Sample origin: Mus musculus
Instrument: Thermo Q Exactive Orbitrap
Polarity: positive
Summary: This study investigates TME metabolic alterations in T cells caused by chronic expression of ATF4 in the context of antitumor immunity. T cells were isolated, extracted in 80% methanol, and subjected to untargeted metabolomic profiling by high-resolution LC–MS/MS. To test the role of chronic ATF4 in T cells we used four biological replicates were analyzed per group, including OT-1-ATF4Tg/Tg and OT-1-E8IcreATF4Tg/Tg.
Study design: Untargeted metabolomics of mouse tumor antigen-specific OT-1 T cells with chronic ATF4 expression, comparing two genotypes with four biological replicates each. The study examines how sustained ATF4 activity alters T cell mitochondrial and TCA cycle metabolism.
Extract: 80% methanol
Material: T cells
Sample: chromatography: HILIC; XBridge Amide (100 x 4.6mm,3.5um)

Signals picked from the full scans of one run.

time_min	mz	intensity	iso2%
20.08	122.0713	1.6e4	-
20.11	217.1041	3.7e4	-
20.11	154.0440	2.9e4	-
20.11	167.1006	2.0e4	-
20.14	132.0849	2.6e4	-
20.20	233.0782	3.0e4	-
20.20	146.0961	1.8e4	-
20.23	213.2070	8.7e4	-
20.23	146.1449	3.0e4	-
20.23	166.0542	2.0e4	-
20.25	203.2227	2.5e5	-
20.25	147.1621	2.1e5	-
20.25	245.2331	8.8e4	-
20.25	252.1438	1.9e4	-
20.25	132.1134	1.6e4	-
20.25	231.2176	1.6e4	-
20.28	146.1745	4.2e4	-
20.28	237.1523	2.4e4	-
20.28	124.0238	1.8e4	-
20.28	316.0505	1.8e4	-
20.31	174.8957	7.8e4	-
20.31	263.0272	3.1e4	-
20.31	294.8540	2.0e4	-
20.34	184.0452	1.7e5	15
20.34	146.1590	1.7e5	-
20.34	183.0612	1.5e5	13
20.34	113.1072	1.5e5	-
20.34	146.1601	1.1e5	-
20.34	152.0471	9.2e4	-
20.34	142.9480	2.5e4	-
20.34	222.0007	2.3e4	-
20.34	203.1022	1.9e4	-
20.34	217.1179	1.6e4	-
20.34	159.0762	1.6e4	-
20.37	225.0716	3.8e5	15
20.37	236.1488	2.4e5	-
20.37	241.0491	1.5e5	-
20.37	61.0286	1.2e5	-
20.37	139.0501	1.2e5	-
20.37	200.0227	8.7e4	-
20.37	224.0876	6.8e4	-
20.37	204.1227	6.0e4	-
20.37	243.0822	4.6e4	-
20.37	148.1715	4.4e4	-
20.37	260.0437	3.0e4	-
20.37	244.0662	3.0e4	-
20.37	231.1333	2.8e4	-
20.37	202.0557	2.5e4	-
20.37	208.0747	2.2e4	-
20.37	206.0271	2.1e4	-
20.40	162.1122	8.7e4	-
20.40	146.1176	3.4e4	-
20.40	133.0988	2.7e4	-
20.43	152.0704	4.6e4	-
20.43	132.0769	1.8e4	-
20.49	79.9896	4.6e5	-
20.49	148.0874	2.8e4	-
20.49	146.1843	2.1e4	-
20.52	188.1278	6.0e4	-
20.52	230.1494	1.6e4	-
20.55	202.1071	4.8e4	-
20.58	190.1435	3.2e4	-
20.61	209.1281	3.2e4	-
20.61	196.1178	2.4e4	-
20.61	258.1444	1.6e4	-
20.70	128.0706	2.2e5	-
20.70	148.0876	2.9e4	-
20.73	151.0962	1.4e5	-
20.73	84.0443	4.7e4	-
20.73	112.0756	3.2e4	-
20.73	176.1279	2.7e4	-
20.76	132.0968	7.3e4	-
20.76	190.1071	3.0e4	-
20.76	118.0820	2.8e4	-
20.76	201.1231	2.2e4	-
20.76	146.0751	1.9e4	-
20.82	154.0608	2.4e4	-
20.82	191.0812	1.7e4	-
20.85	188.0915	5.2e4	-
20.85	128.1069	4.6e4	-
20.85	156.1018	3.4e4	-
20.88	213.1230	9.1e4	-
20.88	183.1126	9.0e4	-
20.88	180.1592	7.3e4	-
20.88	170.1174	3.2e4	-
20.88	146.1447	2.5e4	-
20.88	140.0897	2.1e4	-
20.91	86.0600	1.3e5	-
20.91	129.0658	9.6e4	-
20.91	131.0815	7.3e4	-
20.91	132.1206	2.1e4	-
20.91	201.0719	1.9e4	-
20.91	146.0871	1.6e4	-
20.94	195.1127	6.2e4	-
20.94	199.0899	3.0e4	-
20.94	133.0987	2.8e4	-
21.00	197.1282	2.0e5	-
21.00	96.0443	1.1e5	-
21.00	158.0810	5.8e4	-
21.00	202.1436	3.3e4	-
21.03	139.0865	2.5e5	-
21.03	151.0864	1.5e5	-
21.03	172.0965	1.2e5	-
21.03	168.1227	1.1e5	-
21.03	111.0552	8.5e4	-
21.03	114.0913	6.8e4	-
21.03	160.0966	6.2e4	-
21.03	135.1014	5.5e4	-
21.03	172.1329	4.3e4	-
21.03	138.0548	2.8e4	-
21.03	199.0387	2.1e4	-
21.03	131.0854	1.6e4	-
21.03	192.1016	1.6e4	-
21.06	199.1802	3.6e5	-
21.06	141.0657	6.3e4	-
21.06	132.0976	6.1e4	-
21.06	186.1122	4.7e4	-
21.06	216.1212	4.0e4	-
21.06	198.2088	3.0e4	-
21.06	218.1383	2.2e4	-
21.06	161.0707	2.1e4	-
21.06	98.0600	2.0e4	-
21.06	152.1280	2.0e4	-
21.06	228.2318	1.9e4	-
21.06	79.0211	1.7e4	-
21.09	174.0759	4.2e4	-
21.09	212.1641	3.2e4	-
21.09	242.1746	3.0e4	-
21.09	216.1591	1.9e4	-
21.09	103.0501	1.7e4	-
21.15	132.1059	5.1e4	-
21.18	126.0913	3.7e4	-
21.24	77.0709	7.9e4	-
21.24	174.1123	6.8e4	-
21.24	154.0860	6.0e4	-
21.24	288.1953	4.2e4	-
21.24	272.1852	4.1e4	-
21.24	61.0479	3.6e4	-
21.24	135.0804	2.6e4	-
21.24	170.0922	1.7e4	-
21.24	212.1391	1.7e4	-
21.27	211.1438	9.1e4	-
21.27	169.0970	7.4e4	-
21.27	133.0990	2.9e4	-
21.27	286.2370	2.1e4	-
21.27	153.0657	1.9e4	-
21.30	146.1855	2.6e4	-
21.30	118.0903	2.0e4	-
21.30	146.0871	1.6e4	-
21.33	168.1016	1.7e4	-
21.36	142.0861	3.1e4	-
21.36	146.1450	2.2e4	-
21.36	292.2014	1.6e4	-
21.39	213.1017	2.0e4	-
21.42	180.1016	2.4e4	-
21.54	132.0976	5.1e4	-
21.54	118.0825	1.8e4	-
21.60	132.1199	1.9e4	-
21.60	182.1173	1.9e4	-
21.63	244.1903	1.7e4	-
21.66	200.1278	3.1e4	-
21.66	129.0738	1.6e4	-
21.66	230.1746	1.6e4	-
21.72	157.1334	3.8e4	-
21.72	118.0906	1.9e4	-
21.75	228.1226	1.9e4	-
21.82	144.1019	1.8e5	-
21.88	146.1768	1.8e4	-
21.94	132.0968	4.7e4	-
21.94	184.1330	2.1e4	-
21.97	132.0976	4.4e4	-
22.03	244.1651	1.6e4	-
22.18	146.1592	1.0e5	-
22.21	148.6565	7.1e4	-
22.21	149.1581	1.9e4	-
22.30	118.0904	1.8e4	-
22.33	296.3053	4.7e4	-
22.48	132.0970	4.1e4	-
22.48	146.1445	2.5e4	-
22.48	146.1872	1.7e4	-
22.48	132.0847	1.6e4	-
22.60	118.0905	1.7e4	-
22.63	129.1385	4.6e5	-
22.76	69.0448	4.3e5	-
22.79	153.0657	1.7e4	-
22.82	146.1598	8.9e4	-
22.91	146.1845	2.4e4	-
22.94	146.1594	8.8e4	-
23.10	88.1120	3.3e5	-
23.10	168.1218	8.2e4	-
23.10	214.1434	1.8e4	-
23.10	146.1783	1.8e4	-
23.13	146.1455	2.7e4	-
23.13	146.1862	2.1e4	-
23.19	132.0976	2.8e4	-
23.31	132.0977	3.2e4	-
23.40	132.0968	3.7e4	-
23.40	132.1085	1.9e4	-
23.56	146.1698	1.0e5	-
23.59	146.1591	1.1e5	-
23.62	146.1466	1.6e4	-
23.65	229.2023	4.3e4	-
23.77	178.1225	1.6e5	-
23.86	179.1540	8.9e4	-
23.93	146.1591	9.1e4	-
23.93	140.1069	5.2e4	-
24.08	83.0629	1.6e4	-
24.11	60.0576	1.8e4	-
24.27	132.0969	2.6e4	-
24.39	146.1858	2.2e4	-
24.42	168.1227	4.6e4	-
24.45	60.0575	2.1e4	-
24.48	80.9931	2.2e4	-
24.48	179.1256	1.8e4	-
24.51	146.1599	8.0e4	-
24.51	198.2090	1.7e4	-
24.57	144.0478	5.1e4	-
24.57	286.2485	4.1e4	-
24.57	156.0806	4.0e4	-
24.60	228.1956	1.7e5	-
24.60	150.1122	1.4e5	-
24.60	105.0698	8.2e4	-
24.60	350.3258	4.2e4	-
24.60	145.0760	3.9e4	-
24.60	273.2533	3.8e4	-
24.60	159.0915	3.8e4	-
24.60	380.3364	3.7e4	-
24.60	196.1329	3.5e4	-
24.60	336.3104	3.4e4	-
24.60	258.2790	3.4e4	-
24.60	408.3677	3.3e4	-
24.60	364.3415	3.3e4	-
24.60	266.1514	3.2e4	-
24.60	356.2788	3.0e4	-
24.60	154.1223	2.8e4	-
24.60	468.3889	2.6e4	-
24.60	526.4309	2.5e4	-
24.60	272.2582	2.4e4	-
24.60	250.1776	2.1e4	-
24.60	209.2010	2.1e4	-
24.60	205.0970	1.9e4	-
24.60	208.1694	1.9e4	-
24.60	138.1106	1.6e4	-
24.64	444.3314	1.2e5	-
24.64	488.3577	1.0e5	-
24.64	400.3051	1.0e5	-
24.64	230.2476	8.6e4	-
24.64	106.0684	7.6e4	-
24.64	532.3842	6.1e4	-
24.64	165.1385	6.0e4	-
24.64	290.2685	4.6e4	-
24.64	167.1541	4.0e4	-
24.64	181.1697	3.8e4	-
24.64	424.3625	3.3e4	-
24.64	144.0807	3.2e4	-
24.64	482.4046	3.1e4	-
24.64	512.4154	2.7e4	-
24.64	175.1228	2.5e4	-
24.64	452.3939	2.5e4	-
24.64	197.1646	2.4e4	-
24.64	399.2501	2.3e4	-
24.64	166.1225	2.3e4	-
24.64	259.2377	2.2e4	-
24.64	137.0789	2.1e4	-
24.64	164.1069	1.9e4	-
24.64	237.1958	1.8e4	-
24.64	214.1799	1.8e4	-
24.64	209.1646	1.7e4	-
24.64	170.1537	1.7e4	-
24.64	160.0867	1.6e4	-
24.67	195.1854	3.9e4	-
24.67	192.1380	2.0e4	-
24.70	274.2737	2.0e5	-
24.70	246.2425	1.0e5	-
24.70	81.9878	9.8e4	-
24.70	394.3521	4.1e4	-
24.70	183.0914	3.3e4	-
24.70	132.1210	1.8e4	-
24.70	300.2010	1.7e4	-
24.70	164.1181	1.6e4	-
24.73	136.0756	2.6e5	-
24.73	108.0807	3.0e4	-
24.73	132.0965	2.9e4	-
24.73	201.1383	2.3e4	-
24.73	189.2040	2.2e4	-
24.73	161.0919	1.7e4	-
24.76	438.3784	3.9e4	-
24.79	680.4780	2.1e4	-
24.79	135.0552	2.0e4	-
24.79	198.1486	2.0e4	-
24.79	173.1072	1.8e4	-
24.82	180.1129	5.8e4	-
24.82	152.1068	2.9e4	-
24.82	126.1106	2.1e4	-
24.85	83.0572	1.2e5	-
24.85	163.0864	4.3e4	-
24.85	161.1071	4.3e4	-
24.85	132.0975	2.5e4	-
24.85	138.1276	2.0e4	-
24.85	176.1180	2.0e4	-
24.88	182.1901	2.6e5	-
24.88	188.2006	1.7e5	-
24.88	218.2112	1.7e5	-
24.88	153.1384	1.3e5	-
24.88	152.1432	1.1e5	-
24.88	130.1226	5.6e4	-
24.88	161.0789	4.6e4	-
24.88	133.0759	4.5e4	-
24.88	146.0962	4.3e4	-
24.88	147.0915	3.0e4	-
24.88	214.2526	2.2e4	-
24.88	146.0714	1.8e4	-
24.88	156.1211	1.7e4	-
24.91	130.1590	4.4e4	-
24.91	180.1494	1.8e4	-
24.94	421.3167	4.5e5	-
24.94	376.2583	2.5e5	-
24.94	407.3009	2.2e5	-
24.94	768.5353	2.0e5	-
24.94	449.3479	1.6e5	-
24.94	414.2145	2.8e4	-
24.94	463.3635	1.9e4	-
24.94	208.1442	1.6e4	-
24.97	173.1283	1.0e5	-
24.97	77.0709	7.0e4	-
24.97	155.1540	6.3e4	-
24.97	434.3118	6.2e4	-
24.97	224.1854	4.0e4	-
24.97	70.0481	3.1e4	-
24.97	141.1385	2.1e4	-
25.00	160.0755	3.9e5	-
25.00	179.1177	1.8e5	-
25.00	156.1381	7.1e4	-
25.00	140.0705	4.0e4	-
25.00	183.1935	3.9e4	-
25.00	144.1382	3.7e4	-
25.00	133.0985	1.6e4	-
25.00	117.0739	1.6e4	-
25.00	102.0549	3.5e5	-
25.00	71.0240	3.1e4	-
25.00	149.1071	2.0e4	-
25.00	190.1435	1.8e4	-
25.01	110.0600	1.6e5	-
25.01	169.1333	1.1e5	-
25.01	238.0989	2.9e4	-
25.01	199.0900	2.4e4	-
25.01	201.1020	1.9e4	-
25.01	150.0912	1.8e4	-
25.01	207.1589	1.6e4	-
25.02	109.0760	2.1e5	-
25.02	62.0602	1.4e5	-
25.02	168.1209	1.3e5	-
25.02	124.0757	6.6e4	-
25.02	121.0759	2.4e4	-
25.02	119.0603	2.4e4	-
25.02	135.0915	2.1e4	-
25.02	120.1018	1.9e4	-
25.03	84.0573	2.7e5	-
25.03	60.0810	5.2e4	-
25.03	87.0916	4.7e4	-
25.03	101.1154	3.0e4	-
25.05	192.1592	3.4e4	-
25.05	147.0762	1.8e4	-
25.06	376.2581	1.6e5	-
25.06	449.3478	1.2e5	-
25.06	190.9570	1.7e4	-
25.06	275.2770	1.6e4	-
25.09	118.1225	2.6e5	-
25.09	76.0757	1.4e5	-
25.09	114.1276	9.5e4	-
25.09	188.9574	2.2e4	-
25.09	146.9802	2.2e4	-
25.10	240.1801	5.7e4	-
25.10	196.1259	2.4e4	-
25.12	144.9820	5.1e4	-
25.13	81.0524	1.8e4	-
25.13	119.1259	1.6e4	-
25.15	83.0578	1.7e5	-
25.18	376.2579	3.2e5	-
25.18	768.5346	2.4e5	-
25.18	760.5810	6.3e4	-
25.18	226.1642	4.4e4	-
25.19	95.0571	3.7e4	-
25.20	580.6378	6.3e4	-
25.21	96.0636	3.1e5	-
25.21	82.0526	2.2e5	-
25.21	552.6074	8.0e4	-
25.21	184.1441	1.8e4	-
25.22	83.0516	9.7e4	-
25.22	83.0695	7.8e4	-
25.22	291.9934	2.7e4	-
25.22	95.0499	1.6e4	-
25.23	84.0573	2.5e5	-
25.24	83.0686	8.1e4	-
25.25	74.0986	2.2e4	-
25.27	132.1207	2.2e4	-
25.27	176.1180	1.8e4	-
25.28	208.1804	2.4e4	-
25.28	190.1434	1.7e4	-
25.29	81.0363	2.4e4	-
